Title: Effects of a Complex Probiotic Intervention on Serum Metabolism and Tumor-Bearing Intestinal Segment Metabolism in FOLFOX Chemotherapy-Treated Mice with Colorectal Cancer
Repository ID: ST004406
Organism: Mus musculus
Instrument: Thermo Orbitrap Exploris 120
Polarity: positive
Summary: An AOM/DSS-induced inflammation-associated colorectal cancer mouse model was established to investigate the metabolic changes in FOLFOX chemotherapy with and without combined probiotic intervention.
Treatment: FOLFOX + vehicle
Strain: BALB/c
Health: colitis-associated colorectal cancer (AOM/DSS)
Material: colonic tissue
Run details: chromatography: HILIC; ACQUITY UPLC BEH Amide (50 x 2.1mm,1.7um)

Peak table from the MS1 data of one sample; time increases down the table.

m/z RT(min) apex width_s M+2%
114.066 0.19 1.1e6 10 -
255.065 0.23 8.0e5 2 -
351.017 0.24 9.0e5 3 -
896.769 0.25 2.4e6 3 -
870.754 0.25 1.6e6 3 -
926.815 0.25 5.5e5 3 -
445.367 0.26 1.7e6 2 -
284.294 0.26 1.3e6 2 -
369.350 0.26 1.3e6 5 -
447.382 0.26 1.2e6 3 -
364.342 0.27 2.5e6 3 -
394.352 0.27 2.4e6 2 -
408.368 0.27 2.1e6 3 -
282.279 0.27 1.2e6 2 -
424.329 0.27 5.1e5 3 -
310.258 0.28 3.0e6 4 -
438.378 0.28 3.0e6 3 -
300.289 0.28 2.7e6 3 -
294.242 0.28 2.6e6 3 -
238.201 0.28 2.6e6 3 -
361.273 0.28 1.9e6 2 -
496.420 0.28 1.6e6 4 -
452.394 0.28 1.5e6 2 -
226.180 0.28 1.2e6 3 -
728.521 0.28 7.3e5 3 -
570.457 0.29 2.2e6 5 -
175.148 0.29 2.2e6 3 -
193.158 0.29 2.1e6 3 -
211.169 0.29 1.9e6 3 -
540.446 0.29 1.8e6 6 -
157.076 0.29 9.7e5 3 -
795.516 0.29 6.2e5 3 -
844.522 0.30 9.7e5 3 -
798.538 0.32 3.0e6 3 -
720.552 0.32 2.3e6 2 -
754.534 0.32 2.1e6 2 -
824.555 0.32 2.0e6 2 -
822.536 0.32 1.9e6 3 -
770.564 0.32 1.8e6 4 -
742.536 0.32 1.6e6 4 -
772.525 0.32 1.3e6 3 -
716.521 0.32 1.1e6 3 -
718.536 0.32 1.1e6 2 -
741.525 0.32 1.1e6 2 -
702.542 0.32 9.9e5 3 -
704.521 0.32 7.0e5 5 -
181.028 0.33 8.5e5 3 -
104.992 0.33 4.4e5 3 -
221.092 0.34 2.2e6 3 -
172.063 0.34 1.3e6 6 -
165.051 0.34 1.3e6 3 -
380.331 0.34 1.3e6 2 -
904.828 0.34 1.0e6 3 -
207.076 0.34 9.1e5 7 -
140.002 0.34 8.2e5 3 -
158.165 0.34 4.5e5 4 -
275.126 0.34 4.3e5 3 -
511.302 0.34 3.3e5 5 -
279.080 0.34 2.8e5 3 -
921.729 0.34 2.5e5 3 -
83.060 0.35 2.3e6 7 -
259.151 0.35 1.4e6 5 -
250.178 0.35 6.0e5 5 -
930.846 0.35 4.7e5 3 -
251.138 0.35 4.5e5 3 -
897.729 0.35 4.4e5 3 -
923.744 0.35 3.6e5 3 -
895.713 0.35 3.5e5 3 -
137.046 0.35 2.5e5 13 -
231.099 0.35 2.3e5 3 -
237.169 0.36 2.8e6 5 -
172.133 0.36 1.7e6 5 -
193.143 0.36 1.5e6 5 -
215.125 0.36 1.0e6 5 -
339.290 0.36 4.8e5 3 -
126.102 0.36 4.5e5 7 -
318.315 0.36 4.5e5 7 -
281.149 0.36 4.2e5 4 -
99.055 0.36 3.5e5 14 -
860.543 0.36 3.2e5 7 -
539.349 0.36 2.6e5 3 -
385.273 0.36 2.6e5 3 -
117.091 0.36 2.4e5 5 -
217.154 0.37 2.8e6 4 -
247.165 0.37 2.2e6 4 -
237.123 0.37 1.9e6 5 -
247.053 0.37 1.7e6 5 -
246.069 0.37 1.5e6 5 -
114.066 0.37 1.5e6 5 -
196.097 0.37 1.4e6 3 -
790.559 0.37 1.3e6 5 -
161.071 0.37 1.3e6 7 -
221.095 0.37 1.2e6 5 -
302.207 0.37 8.5e5 6 -
285.076 0.37 7.4e5 4 -
295.211 0.37 6.5e5 6 -
72.081 0.37 6.1e5 8 -
190.050 0.37 6.1e5 5 -
349.274 0.37 5.4e5 4 -
136.062 0.37 4.7e5 6 -
118.086 0.37 4.2e5 14 -
184.060 0.37 4.1e5 3 -
235.090 0.37 4.0e5 3 -
330.238 0.37 3.5e5 3 -
232.062 0.37 3.3e5 4 -
269.128 0.37 2.9e5 3 -
283.108 0.37 2.8e5 4 -
303.178 0.37 2.7e5 3 -
267.134 0.38 1.9e6 3 -
316.223 0.38 1.9e6 5 -
179.128 0.38 1.9e6 5 -
245.136 0.38 1.7e6 5 -
440.337 0.38 1.4e6 3 -
201.109 0.38 1.3e6 5 -
281.196 0.38 1.2e6 5 -
204.065 0.38 1.1e6 6 -
265.122 0.38 1.1e6 3 -
255.065 0.38 1.0e6 3 -
381.311 0.38 7.7e5 4 -
114.091 0.38 7.6e5 5 -
235.111 0.38 6.4e5 3 -
552.347 0.38 5.8e5 3 -
174.079 0.38 5.5e5 3 -
169.076 0.38 5.5e5 5 -
468.368 0.38 5.3e5 3 -
298.222 0.38 5.3e5 9 -
196.154 0.38 5.2e5 6 -
261.110 0.38 4.8e5 5 -
174.055 0.38 3.9e5 5 -
234.134 0.38 3.9e5 3 -
103.075 0.38 3.7e5 5 -
124.087 0.38 3.5e5 3 -
321.242 0.38 3.3e5 3 -
168.065 0.38 3.2e5 7 -
495.320 0.38 3.1e5 6 -
172.087 0.38 2.7e5 3 -
215.139 0.38 2.5e5 3 -
414.373 0.38 2.5e5 3 -
130.086 0.38 2.5e5 5 -
350.208 0.38 2.4e5 3 -
346.233 0.39 1.7e6 3 -
158.060 0.39 1.7e6 4 -
325.248 0.39 1.7e6 3 -
267.180 0.39 1.4e6 3 -
243.170 0.39 1.2e6 3 -
205.060 0.39 1.1e6 4 -
379.095 0.39 1.0e6 3 -
356.253 0.39 8.7e5 3 -
288.192 0.39 7.4e5 5 -
534.346 0.39 6.6e5 2 -
129.102 0.39 6.5e5 5 -
187.144 0.39 4.9e5 3 -
148.039 0.39 4.3e5 11 -
187.050 0.39 3.7e5 7 -
252.157 0.39 3.0e5 3 -
380.219 0.39 2.5e5 3 -
159.091 0.39 2.5e5 5 -
315.134 0.39 2.3e5 4 -
441.201 0.40 2.3e6 3 -
332.218 0.40 2.0e6 3 -
788.543 0.40 1.7e6 5 -
165.112 0.40 1.5e6 3 -
227.211 0.40 1.3e6 3 -
445.233 0.40 1.3e6 3 -
816.574 0.40 1.2e6 3 -
187.094 0.40 1.1e6 3 -
231.120 0.40 1.1e6 3 -
162.055 0.40 9.4e5 5 -
279.232 0.40 8.6e5 3 -
254.195 0.40 6.9e5 3 -
444.383 0.40 5.0e5 4 -
364.189 0.40 4.8e5 3 -
812.544 0.40 4.8e5 5 -
180.065 0.40 3.7e5 3 -
143.081 0.40 2.3e5 11 -
150.055 0.41 2.7e6 3 -
219.134 0.41 2.0e6 4 -
182.081 0.41 1.7e6 4 -
368.261 0.41 1.2e6 3 -
288.289 0.41 1.1e6 3 -
771.515 0.41 1.1e6 4 -
793.579 0.41 9.1e5 2 -
192.159 0.41 9.0e5 5 -
251.105 0.41 6.3e5 4 -
360.252 0.41 5.7e5 5 -
435.287 0.41 5.3e5 5 -
348.134 0.41 5.0e5 3 -
134.098 0.41 3.0e5 5 -
100.076 0.41 2.7e5 5 -
91.054 0.43 2.4e6 7 -
467.277 0.43 1.1e6 11 -
91.056 0.43 1.1e6 7 -
212.237 0.43 9.8e5 5 -
256.264 0.43 9.3e5 3 -
320.164 0.43 4.9e5 3 -
338.261 0.43 4.9e5 4 -
76.075 0.43 4.1e5 5 -
449.266 0.43 4.0e5 5 -
508.276 0.43 3.7e5 7 -
313.274 0.43 3.6e5 7 -
300.135 0.43 3.5e5 12 -
482.329 0.44 1.9e6 3 -
796.583 0.44 1.5e6 3 -
548.325 0.44 1.3e6 3 -
778.574 0.44 8.7e5 3 -
263.200 0.44 6.0e5 3 -
820.581 0.44 5.7e5 2 -
754.572 0.44 5.2e5 3 -
233.113 0.44 3.7e5 3 -
260.258 0.44 3.4e5 3 -
246.242 0.45 2.8e6 3 -
240.180 0.45 2.8e6 3 -
173.078 0.45 2.7e6 4 -
700.571 0.45 2.6e6 2 -
261.126 0.45 1.9e6 3 -
124.052 0.45 1.8e6 3 -
768.552 0.45 1.8e6 5 -
286.310 0.45 1.7e6 3 -
279.137 0.45 1.5e6 3 -
233.078 0.45 1.4e6 4 -
314.207 0.45 1.3e6 5 -
149.074 0.45 1.3e6 4 -
218.092 0.45 1.1e6 5 -
212.149 0.45 1.1e6 4 -
528.262 0.45 1.0e6 3 -
301.118 0.45 9.7e5 2 -
772.583 0.45 9.0e5 4 -
89.060 0.45 7.9e5 4 -
770.565 0.45 7.5e5 3 -
189.052 0.45 6.5e5 3 -
395.108 0.45 6.3e5 6 -
507.269 0.45 6.0e5 7 -
336.167 0.45 6.0e5 3 -
722.553 0.45 5.5e5 2 -
80.049 0.45 5.5e5 3 -
122.081 0.45 5.3e5 15 -
74.060 0.45 5.2e5 6 -
373.244 0.45 4.9e5 5 -
283.128 0.45 4.5e5 3 -
579.317 0.45 4.3e5 3 -
317.091 0.45 3.9e5 5 -
537.259 0.45 3.8e5 3 -
294.145 0.45 3.8e5 5 -
224.076 0.45 3.6e5 7 -
334.143 0.45 3.5e5 3 -
170.071 0.45 3.4e5 7 -
133.086 0.45 3.3e5 3 -
368.352 0.45 3.1e5 5 -
730.574 0.45 2.3e5 4 -
239.149 0.46 2.8e6 4 -
744.553 0.46 1.6e6 4 -
168.123 0.46 1.2e6 4 -
284.206 0.46 1.1e6 3 -
304.186 0.46 9.3e5 9 -
480.277 0.46 9.3e5 5 -
256.175 0.46 8.4e5 4 -
128.084 0.46 7.8e5 3 -
277.104 0.46 7.1e5 3 -
342.336 0.46 6.0e5 5 -
437.302 0.46 4.6e5 5 -
392.279 0.46 4.4e5 7 -
375.214 0.46 4.3e5 5 -
344.217 0.46 4.1e5 3 -
126.074 0.46 2.6e5 7 -
300.202 0.47 2.3e6 4 -
102.055 0.47 7.1e5 5 -
318.148 0.47 5.9e5 5 -
321.130 0.47 4.7e5 3 -
305.157 0.47 3.5e5 3 -
390.194 0.47 2.5e5 4 -
328.321 0.48 2.9e6 4 -
283.175 0.48 1.7e6 4 -
130.086 0.48 1.0e6 3 -
131.118 0.48 9.9e5 4 -
310.310 0.48 9.6e5 3 -
290.171 0.48 7.0e5 6 -
349.208 0.48 6.9e5 3 -
86.096 0.48 6.3e5 5 -
304.150 0.48 5.4e5 4 -
328.233 0.48 5.1e5 3 -
387.260 0.48 5.0e5 4 -
513.318 0.48 3.9e5 5 -
286.140 0.48 3.6e5 3 -
104.992 0.48 2.8e5 7 -
289.118 0.48 2.4e5 6 -
290.269 0.49 2.8e6 3 -
581.239 0.49 1.9e6 7 -
218.211 0.49 1.7e6 3 -
323.069 0.49 9.0e5 3 -
235.129 0.49 7.9e5 4 -
250.956 0.49 6.2e5 5 -
246.152 0.49 5.2e5 3 -
214.155 0.49 5.0e5 3 -
234.982 0.49 5.0e5 5 -
371.262 0.49 4.6e5 7 -
109.059 0.49 4.5e5 11 -
514.320 0.49 4.4e5 3 -
470.384 0.49 4.1e5 4 -
178.971 0.49 4.0e5 4 -
122.071 0.49 3.4e5 11 -
462.950 0.49 2.6e5 3 -
88.050 0.49 2.4e5 15 -
111.091 0.49 2.3e5 5 -
157.097 0.49 2.2e5 3 -
227.175 0.50 1.9e6 5 -
380.279 0.50 1.7e6 4 -
317.211 0.50 1.0e6 5 -
352.248 0.50 8.5e5 5 -
327.201 0.50 7.9e5 4 -
335.221 0.50 6.9e5 7 -
149.071 0.50 6.6e5 11 -
229.154 0.50 5.7e5 5 -
531.347 0.50 3.6e5 4 -
559.377 0.50 3.4e5 3 -
372.259 0.50 3.3e5 5 -
365.157 0.50 3.0e5 5 -
113.071 0.50 2.5e5 12 -
299.201 0.50 2.4e5 5 -
298.274 0.51 2.3e6 4 -
390.264 0.51 1.9e6 5 -
280.263 0.51 1.2e6 4 -
205.118 0.51 1.1e6 5 -
171.055 0.51 8.0e5 8 -
86.060 0.51 7.9e5 5 -
337.085 0.51 7.9e5 5 -
538.260 0.51 5.6e5 7 -
334.197 0.51 4.8e5 5 -
286.274 0.51 4.5e5 3 -
81.045 0.51 4.0e5 11 -
545.362 0.51 3.9e5 5 -
70.029 0.51 3.7e5 6 -
364.187 0.51 3.1e5 5 -
152.070 0.51 2.7e5 7 -
296.099 0.51 2.7e5 3 -
368.181 0.51 2.5e5 3 -
371.227 0.51 2.3e5 5 -
500.304 0.52 2.4e6 5 -
370.258 0.52 2.1e6 7 -
517.330 0.52 1.9e6 6 -
550.341 0.52 1.6e6 6 -
296.135 0.52 1.0e6 3 -
522.286 0.52 8.1e5 5 -
140.002 0.52 6.8e5 10 -
146.060 0.52 5.5e5 13 -
350.087 0.52 4.4e5 3 -
717.568 0.52 4.2e5 3 -
135.044 0.52 3.8e5 9 -
130.159 0.52 3.6e5 15 -
292.133 0.52 2.8e5 4 -
338.171 0.52 2.6e5 3 -
120.102 0.52 2.6e5 7 -
543.347 0.52 2.2e5 3 -
515.314 0.54 2.6e6 5 -
458.472 0.54 2.3e6 3 -
110.071 0.54 1.4e6 7 -
165.051 0.54 1.3e6 10 -
811.666 0.54 1.2e6 5 -
116.070 0.54 9.1e5 5 -
330.202 0.54 8.5e5 4 -
464.283 0.54 7.9e5 9 -
181.028 0.54 7.7e5 10 -
486.503 0.54 7.3e5 3 -
129.066 0.54 5.4e5 5 -
520.270 0.54 4.7e5 6 -
128.143 0.54 4.2e5 14 -
103.131 0.54 4.1e5 16 -
97.039 0.54 4.0e5 6 -
85.076 0.54 3.6e5 3 -
276.155 0.54 3.4e5 3 -
363.253 0.54 2.9e5 4 -
162.077 0.54 2.5e5 7 -
183.061 0.54 2.3e5 8 -
242.284 0.55 2.3e6 3 -
175.144 0.55 1.8e6 3 -
201.123 0.55 1.8e6 3 -
145.097 0.55 1.8e6 3 -
498.288 0.55 1.7e6 4 -
214.253 0.55 1.6e6 3 -
482.293 0.55 1.4e6 10 -
90.178 0.55 1.4e6 4 -
813.682 0.55 1.2e6 6 -
393.151 0.55 8.8e5 3 -
260.160 0.55 7.7e5 10 -
231.134 0.55 7.7e5 6 -
531.309 0.55 7.7e5 3 -
88.076 0.55 6.7e5 5 -
396.274 0.55 5.3e5 3 -
87.055 0.55 4.6e5 3 -
496.273 0.55 4.1e5 4 -
705.590 0.55 3.8e5 3 -
446.399 0.55 2.7e5 5 -
731.607 0.55 2.3e5 3 -
814.572 0.56 3.0e6 3 -
878.568 0.56 2.8e6 3 -
89.843 0.56 2.4e6 2 -
476.306 0.56 2.3e6 3 -
788.557 0.56 2.0e6 3 -
88.066 0.56 1.8e6 3 -
884.613 0.56 1.8e6 3 -
840.587 0.56 1.7e6 2 -
